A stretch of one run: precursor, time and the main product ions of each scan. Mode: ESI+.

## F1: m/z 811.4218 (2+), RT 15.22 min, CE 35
(666.1992,13)
(680.2183,57)
(680.9805,16)
(722.7645,13)
(736.7753,100)
(737.3839,31)
(788.3173,20)
(788.9387,7)
(793.9504,7)
(1066.4163,9)
(1164.4695,6)
(1165.4658,23)
(1166.5319,7)
(1222.5431,9)

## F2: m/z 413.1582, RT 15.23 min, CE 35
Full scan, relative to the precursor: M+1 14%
(232.8786,87)
(251.0189,100)
(331.2130,13)
(344.0810,12)
(345.1157,41)
(347.9836,27)
(351.7797,18)
(354.2996,11)
(363.6585,13)
(382.4372,11)
(385.2402,10)
(394.4147,19)
(395.2731,50)
(404.2767,43)

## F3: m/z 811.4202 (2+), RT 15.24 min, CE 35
(666.2268,14)
(680.2945,54)
(681.0278,13)
(722.8052,12)
(728.1511,6)
(736.7449,100)
(737.4803,32)
(788.5248,23)
(793.6285,10)
(1066.4926,6)
(1164.4294,10)
(1165.5085,19)
(1166.6083,7)
(1222.5920,8)

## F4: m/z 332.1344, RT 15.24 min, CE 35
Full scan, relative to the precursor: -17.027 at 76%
(145.0162,6)
(153.1991,9)
(163.0598,5)
(170.0980,21)
(180.1418,78)
(193.1727,6)
(215.0904,4)
(219.0502,100)
(260.9825,53)
(278.9402,75)
(296.2155,6)
(297.0194,5)
(314.2355,23)
(315.0211,17)

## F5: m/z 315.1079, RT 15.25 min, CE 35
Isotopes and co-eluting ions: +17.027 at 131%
(187.2224,12)
(219.1766,14)
(249.1011,12)
(250.0983,17)
(268.8972,13)
(278.9070,16)
(283.2711,10)
(287.2166,13)
(297.3421,17)
(298.0292,13)
(299.0939,11)
(306.0350,100)
(306.7358,19)
(309.2579,10)

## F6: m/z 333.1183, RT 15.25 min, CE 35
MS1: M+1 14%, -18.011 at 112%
(162.9322,14)
(180.1835,32)
(181.1897,31)
(219.0370,20)
(220.1391,100)
(262.1377,52)
(272.2559,13)
(280.1173,47)
(287.2175,34)
(297.1777,21)
(315.1824,93)
(316.1686,32)
(323.6903,14)
(324.3267,23)

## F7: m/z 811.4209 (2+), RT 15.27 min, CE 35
(666.2792,16)
(680.2698,50)
(680.9973,20)
(722.7909,10)
(728.0695,8)
(736.7915,100)
(737.5050,38)
(788.5417,23)
(794.1093,9)
(1066.4673,8)
(1164.4990,9)
(1165.4696,20)
(1166.4165,7)
(1222.6101,7)

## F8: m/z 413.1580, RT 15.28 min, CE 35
(135.0158,19)
(232.8712,37)
(233.7870,18)
(250.9245,100)
(281.1490,34)
(301.2318,20)
(331.7023,44)
(343.8990,38)
(344.8735,60)
(394.6737,24)
(395.2781,43)
(396.2257,23)
(399.6574,32)
(404.0456,92)

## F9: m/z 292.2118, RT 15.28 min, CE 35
(186.1492,2)
(194.1937,2)
(230.2157,37)
(238.1966,7)
(256.1571,24)
(274.2091,100)

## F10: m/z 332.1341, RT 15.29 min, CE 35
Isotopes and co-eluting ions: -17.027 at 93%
(178.1404,9)
(220.0727,33)
(262.0507,18)
(280.0875,27)
(283.8095,11)
(287.2523,22)
(288.9624,10)
(297.0671,16)
(301.2203,10)
(315.1393,100)
(316.0565,17)
(321.8095,9)
(324.1032,45)
(326.8557,19)

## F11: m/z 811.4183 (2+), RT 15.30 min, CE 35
(666.3867,21)
(680.3487,59)
(722.9710,18)
(727.7521,6)
(736.7315,100)
(737.4380,46)
(788.4849,25)
(793.1831,8)
(793.9281,9)
(1066.4364,9)
(1164.4586,9)
(1165.5029,22)
(1166.5515,5)
(1222.5796,9)

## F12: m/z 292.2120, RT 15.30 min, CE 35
(212.2266,38)
(230.2769,29)
(238.2001,7)
(256.2417,21)
(274.2349,100)

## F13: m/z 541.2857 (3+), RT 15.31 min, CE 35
(379.1704,4)
(491.3359,13)
(498.3415,2)
(509.8719,7)
(525.6356,6)
(680.0350,5)
(736.5108,100)
(737.4922,4)

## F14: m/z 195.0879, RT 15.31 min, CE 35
(133.1490,3)
(138.0769,100)
(153.9888,5)
(177.0924,37)

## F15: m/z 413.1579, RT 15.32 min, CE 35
(172.2095,23)
(251.1204,36)
(281.2465,63)
(339.0703,32)
(343.7360,26)
(345.0105,100)
(375.2985,41)
(381.4461,80)
(390.8420,41)
(394.6872,59)
(395.6817,55)
(398.2761,23)
(403.8872,95)
(405.0486,68)

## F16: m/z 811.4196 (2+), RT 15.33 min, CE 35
(666.2972,14)
(680.2449,61)
(680.9818,20)
(722.9726,19)
(728.1496,6)
(736.7617,100)
(737.4682,39)
(788.3585,15)
(789.1386,10)
(793.9570,7)
(1066.4049,7)
(1164.5557,11)
(1165.5189,21)
(1222.6063,8)

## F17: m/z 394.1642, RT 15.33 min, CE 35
(162.1400,7)
(229.9416,6)
(248.0155,35)
(265.1304,100)
(319.2019,11)
(376.2149,4)
(384.9235,5)

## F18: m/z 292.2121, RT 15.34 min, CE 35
(194.1772,2)
(212.2700,44)
(230.1866,34)
(238.1901,6)
(256.2721,20)
(274.2028,100)
(282.8634,4)

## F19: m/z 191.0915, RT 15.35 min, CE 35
(145.1782,3)
(146.1074,5)
(147.1217,4)
(149.9949,100)
(161.1669,3)
(162.1273,2)
(163.1562,4)
(173.0949,41)
(182.0309,10)

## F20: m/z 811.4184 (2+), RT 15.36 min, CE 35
(666.5956,13)
(680.2579,48)
(680.9905,17)
(723.0645,13)
(728.1284,6)
(736.7726,100)
(737.4927,40)
(788.5283,22)
(793.3484,6)
(793.9860,8)
(1066.4973,6)
(1164.4622,9)
(1165.5712,17)
(1222.5222,9)

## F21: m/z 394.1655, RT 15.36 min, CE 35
(162.1070,8)
(229.9490,6)
(248.1115,38)
(265.1107,100)
(319.1625,11)
(376.1818,4)
(384.7199,4)

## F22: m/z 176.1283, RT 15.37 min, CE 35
(73.0112,5)
(104.1313,3)
(120.1227,3)
(125.0406,3)
(132.1017,4)
(134.9736,68)
(137.0280,6)
(144.0801,3)
(146.0648,3)
(148.1781,19)
(153.1383,12)
(155.1378,3)
(158.0566,100)
(159.1564,21)

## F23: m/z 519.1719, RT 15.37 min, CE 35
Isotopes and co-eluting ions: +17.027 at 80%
(414.9917,19)
(422.9695,42)
(437.7040,37)
(439.2028,24)
(442.2152,31)
(453.9982,19)
(486.1561,19)
(500.4698,27)
(501.1473,100)
(502.0530,27)
(502.9077,24)
(506.6843,17)
(509.8544,23)
(511.0093,26)

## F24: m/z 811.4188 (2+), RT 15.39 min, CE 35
(666.2043,13)
(680.2534,47)
(680.9847,17)
(722.8309,12)
(736.7995,100)
(737.4335,31)
(788.2593,12)
(788.9205,11)
(793.5078,9)
(1066.4352,7)
(1164.4713,5)
(1165.5006,19)
(1166.6484,7)
(1222.4744,10)

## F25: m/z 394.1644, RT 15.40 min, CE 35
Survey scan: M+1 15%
(162.1191,5)
(230.1717,5)
(248.1779,35)
(265.0980,100)
(319.2490,11)
(376.1645,3)

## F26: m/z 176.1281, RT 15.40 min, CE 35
(102.1147,4)
(130.0764,69)
(133.9764,30)
(135.0636,100)
(137.0822,2)
(148.1720,17)
(149.0924,2)
(155.0642,2)
(158.0312,70)
(159.0435,23)
(164.1884,5)
(167.1144,9)

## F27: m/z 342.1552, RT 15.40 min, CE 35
(121.1638,6)
(124.1345,13)
(180.0591,52)
(251.7340,6)
(261.1445,18)
(274.1132,100)
(277.9338,6)
(280.1952,45)
(296.0704,9)
(314.1905,5)
(319.8683,7)
(324.2021,64)
(333.1049,16)
(334.0209,8)

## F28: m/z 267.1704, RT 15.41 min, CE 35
(250.1486,100)

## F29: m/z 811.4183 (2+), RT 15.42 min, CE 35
(666.1398,13)
(680.2391,50)
(681.0669,16)
(722.7952,9)
(728.0554,9)
(736.3365,13)
(736.9857,100)
(788.2617,14)
(788.8980,8)
(793.5971,12)
(1164.4923,6)
(1165.5033,19)
(1166.5308,6)
(1222.5306,8)

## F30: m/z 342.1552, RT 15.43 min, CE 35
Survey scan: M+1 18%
(124.1170,16)
(180.1483,97)
(222.2464,4)
(252.2702,6)
(274.0273,100)
(278.1463,5)
(279.0605,6)
(280.1896,48)
(283.1687,6)
(295.9294,6)
(297.1302,10)
(324.1037,75)
(325.3370,15)
(333.1138,45)

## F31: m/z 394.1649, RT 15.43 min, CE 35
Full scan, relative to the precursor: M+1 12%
(162.0448,6)
(230.1407,7)
(248.0763,33)
(265.1089,100)
(319.2370,10)
(376.1654,3)
(385.0190,3)

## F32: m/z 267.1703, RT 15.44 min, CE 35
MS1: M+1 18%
(250.1613,100)

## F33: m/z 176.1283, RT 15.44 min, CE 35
(120.0976,9)
(121.0266,5)
(131.9201,4)
(134.0972,65)
(135.1108,75)
(140.1585,3)
(149.0402,2)
(152.9343,10)
(155.8309,4)
(158.0508,100)
(159.1191,23)
(167.0622,18)

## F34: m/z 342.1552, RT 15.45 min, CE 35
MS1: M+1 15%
(124.0829,27)
(180.1768,79)
(251.8658,10)
(261.0056,14)
(273.9705,100)
(276.2957,6)
(280.2245,18)
(306.1208,6)
(314.7801,4)
(320.8073,6)
(324.1092,56)
(325.9728,13)
(330.6677,4)
(336.0908,9)

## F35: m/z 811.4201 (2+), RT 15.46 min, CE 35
(666.2363,12)
(680.2488,55)
(680.9094,13)
(722.8290,16)
(728.1092,8)
(736.7509,100)
(737.4835,27)
(788.5507,23)
(793.6902,12)
(802.0276,6)
(1066.5140,9)
(1164.4991,8)
(1165.5624,17)
(1222.6057,8)

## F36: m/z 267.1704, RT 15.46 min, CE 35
(250.1354,100)

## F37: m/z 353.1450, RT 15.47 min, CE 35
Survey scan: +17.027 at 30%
(177.0824,19)
(178.1305,15)
(233.2234,17)
(250.2184,13)
(263.2872,16)
(272.0311,25)
(279.0565,12)
(308.0134,38)
(317.3879,22)
(322.6521,13)
(335.2183,70)
(336.3741,47)
(344.0620,100)
(344.7557,13)

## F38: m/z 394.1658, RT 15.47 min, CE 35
(162.0278,5)
(230.0942,5)
(247.2685,10)
(248.0936,30)
(265.1024,100)
(319.2078,9)
(376.1369,7)
(384.9990,6)

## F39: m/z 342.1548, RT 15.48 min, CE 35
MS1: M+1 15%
(124.0927,14)
(180.1228,62)
(261.2383,9)
(274.1391,100)
(277.8476,9)
(280.1804,8)
(297.2860,5)
(314.3139,7)
(319.1006,5)
(324.1264,57)
(325.2569,7)
(327.0995,11)
(329.8718,6)
(334.3207,5)

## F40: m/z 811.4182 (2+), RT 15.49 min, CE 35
(666.1867,11)
(680.2460,37)
(680.9761,11)
(722.9422,14)
(728.1553,5)
(736.9153,100)
(788.3751,11)
(789.0035,8)
(793.6335,8)
(1066.4995,6)
(1164.5618,5)
(1165.5693,17)
(1166.5920,6)
(1222.5699,6)

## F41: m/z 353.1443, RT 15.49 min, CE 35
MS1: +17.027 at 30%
(177.1573,10)
(177.9309,8)
(233.1843,11)
(250.1620,8)
(261.1602,13)
(262.9699,12)
(264.2354,15)
(272.0158,33)
(288.7376,11)
(308.1116,20)
(335.1652,30)
(336.1317,28)
(344.0479,100)
(344.8198,18)

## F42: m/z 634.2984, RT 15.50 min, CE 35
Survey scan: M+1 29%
(472.2466,100)

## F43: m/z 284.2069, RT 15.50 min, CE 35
(239.0722,100)

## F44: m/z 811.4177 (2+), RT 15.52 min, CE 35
(666.2352,12)
(680.1741,50)
(680.9494,18)
(722.9835,18)
(736.7717,100)
(737.4696,35)
(788.3587,17)
(788.9818,7)
(802.0345,6)
(1066.5522,9)
(1164.6469,10)
(1165.5432,19)
(1166.5548,6)
(1222.5095,8)

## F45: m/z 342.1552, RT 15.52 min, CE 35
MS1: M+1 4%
(180.0826,42)
(260.9429,6)
(274.0538,100)
(278.1843,6)
(286.7729,10)
(296.2689,23)
(297.1263,10)
(304.7293,7)
(309.9928,5)
(314.1253,5)
(324.0186,33)
(329.8528,7)
(332.7764,40)
(333.7169,7)

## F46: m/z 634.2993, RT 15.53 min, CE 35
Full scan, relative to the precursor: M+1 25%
(454.2899,2)
(455.2709,4)
(472.3026,100)
(616.3359,2)
(617.2819,3)

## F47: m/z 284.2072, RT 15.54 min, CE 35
(239.1317,100)
(266.0934,2)

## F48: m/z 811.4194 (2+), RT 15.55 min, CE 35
(666.2227,17)
(666.9486,6)
(680.2509,48)
(680.9737,14)
(722.9157,17)
(728.5997,5)
(736.7620,100)
(737.5687,32)
(788.3583,18)
(793.5895,12)
(1066.4828,7)
(1164.6432,9)
(1165.5521,17)
(1222.5210,9)

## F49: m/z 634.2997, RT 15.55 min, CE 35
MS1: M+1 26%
(454.4020,3)
(455.3599,5)
(472.3123,100)
(473.4321,2)
(616.1837,2)
(617.2455,4)

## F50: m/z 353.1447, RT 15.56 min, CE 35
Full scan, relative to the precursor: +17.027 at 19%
(178.1432,9)
(180.1391,10)
(264.1794,10)
(271.7899,31)
(288.2189,9)
(293.0104,10)
(307.9171,100)
(321.0043,13)
(322.0253,12)
(325.2287,16)
(331.2716,15)
(338.1595,28)
(343.9415,95)
(344.7204,44)

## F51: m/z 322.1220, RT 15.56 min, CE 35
(208.1524,12)
(234.0237,88)
(263.0983,2)
(292.0909,3)
(304.0125,6)
(305.1250,100)
(313.0780,2)

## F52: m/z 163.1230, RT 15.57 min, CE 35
(89.0991,29)
(107.1234,84)
(117.1000,2)
(119.1434,3)
(122.0814,6)
(131.0870,10)
(135.1347,17)
(142.0265,6)
(145.1231,100)
(146.1612,3)
(153.9342,7)

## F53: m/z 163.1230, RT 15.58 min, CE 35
(91.0995,6)
(107.0629,78)
(115.1039,2)
(117.1487,4)
(122.0387,7)
(131.0255,11)
(134.9992,17)
(145.1029,100)

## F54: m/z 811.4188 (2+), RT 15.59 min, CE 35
(666.4101,12)
(679.9341,12)
(680.5559,40)
(723.0484,10)
(728.5238,3)
(736.9420,100)
(788.2876,10)
(789.0884,5)
(793.6387,8)
(1066.5457,4)
(1164.4415,6)
(1165.5081,14)
(1166.4768,5)
(1222.4531,5)

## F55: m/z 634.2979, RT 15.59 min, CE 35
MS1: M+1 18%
(454.3646,3)
(455.3026,5)
(472.2468,100)
(616.2869,3)
(617.2416,5)

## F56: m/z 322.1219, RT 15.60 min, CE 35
(208.1490,12)
(234.0383,85)
(292.1581,3)
(304.0364,4)
(305.1121,100)
(313.0394,6)
(313.8915,2)

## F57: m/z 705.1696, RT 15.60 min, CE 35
(295.1052,5)
(311.0752,6)
(485.0338,14)
(494.9432,8)
(502.0621,8)
(513.0905,33)
(543.3690,14)
(599.7045,7)
(609.6993,6)
(633.8304,7)
(634.9219,13)
(686.4960,12)
(687.3445,100)
(693.8157,9)

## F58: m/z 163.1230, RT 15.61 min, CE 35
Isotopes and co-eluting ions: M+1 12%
(72.9991,4)
(91.0934,6)
(101.0947,7)
(107.1234,93)
(117.0564,7)
(119.0625,3)
(120.1190,3)
(121.1574,4)
(122.0065,5)
(131.1417,7)
(135.0968,24)
(145.1091,100)
(154.1219,4)

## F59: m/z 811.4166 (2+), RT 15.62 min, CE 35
(666.1555,12)
(680.2250,42)
(681.0064,13)
(722.7142,7)
(736.8878,100)
(737.8624,7)
(788.2840,14)
(789.0851,8)
(793.6653,9)
(1066.4126,5)
(1164.5446,7)
(1165.5408,15)
(1166.4475,6)
(1222.4995,5)

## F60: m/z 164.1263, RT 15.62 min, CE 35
(69.0491,7)
(87.9677,17)
(107.0899,29)
(108.0244,47)
(123.0630,12)
(132.1449,17)
(134.9231,10)
(136.0294,47)
(144.0905,12)
(145.9084,100)
(147.1619,8)
(150.1473,9)
(152.0879,8)
(155.0588,18)

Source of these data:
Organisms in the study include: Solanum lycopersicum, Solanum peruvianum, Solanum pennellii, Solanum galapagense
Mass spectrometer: LTQ-FT (Thermo Fisher Scientific)
This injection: tissue: fruit; organism: Solanum habrochaites; cultivar: LA1777
Title: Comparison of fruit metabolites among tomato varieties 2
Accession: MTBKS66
